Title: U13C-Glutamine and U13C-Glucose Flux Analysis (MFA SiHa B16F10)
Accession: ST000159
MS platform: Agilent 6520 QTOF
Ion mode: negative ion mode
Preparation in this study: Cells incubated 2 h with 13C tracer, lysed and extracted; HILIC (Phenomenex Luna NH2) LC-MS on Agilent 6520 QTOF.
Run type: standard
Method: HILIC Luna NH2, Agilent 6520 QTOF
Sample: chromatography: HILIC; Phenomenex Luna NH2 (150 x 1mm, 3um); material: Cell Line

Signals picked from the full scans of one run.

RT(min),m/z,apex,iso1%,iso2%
15.26,519.332,1.2e3,-,-
15.28,304.172,1.1e3,-,-
15.28,196.907,1.1e3,-,-
15.30,337.906,1.2e3,-,-
15.31,265.007,1.3e3,-,-
15.31,366.891,1.1e3,-,-
15.31,643.370,1.0e3,-,-
15.33,194.911,2.1e3,-,-
15.33,233.054,1.8e3,-,-
15.33,210.936,1.7e3,-,-
15.33,277.126,1.4e3,-,-
15.33,304.067,1.4e3,-,-
15.33,491.299,1.1e3,-,-
15.33,372.869,9.6e2,-,-
15.36,291.105,1.5e3,-,-
15.38,318.152,2.3e3,-,-
15.38,177.039,2.3e3,-,-
15.38,364.893,1.9e3,-,-
15.38,263.106,1.2e3,-,-
15.38,256.966,1.1e3,-,-
15.40,274.885,1.8e3,-,-
15.40,489.296,1.2e3,-,-
15.40,210.974,1.0e3,-,-
15.43,274.058,1.2e3,-,-
15.45,274.056,1.2e3,-,-
15.45,320.166,1.0e3,-,-
15.45,459.303,9.9e2,-,-
15.46,233.050,1.4e3,-,-
15.48,225.049,1.6e3,-,-
15.48,337.906,1.5e3,-,-
15.48,377.192,1.4e3,-,-
15.48,287.917,1.0e3,-,-
15.48,371.872,9.3e2,-,-
15.50,202.057,1.0e3,-,-
15.51,405.219,1.1e3,-,-
15.55,473.292,1.9e3,-,-
15.55,270.945,1.2e3,-,-
15.55,312.904,1.2e3,-,-
15.58,418.246,1.1e3,-,-
15.60,459.301,1.1e3,-,-
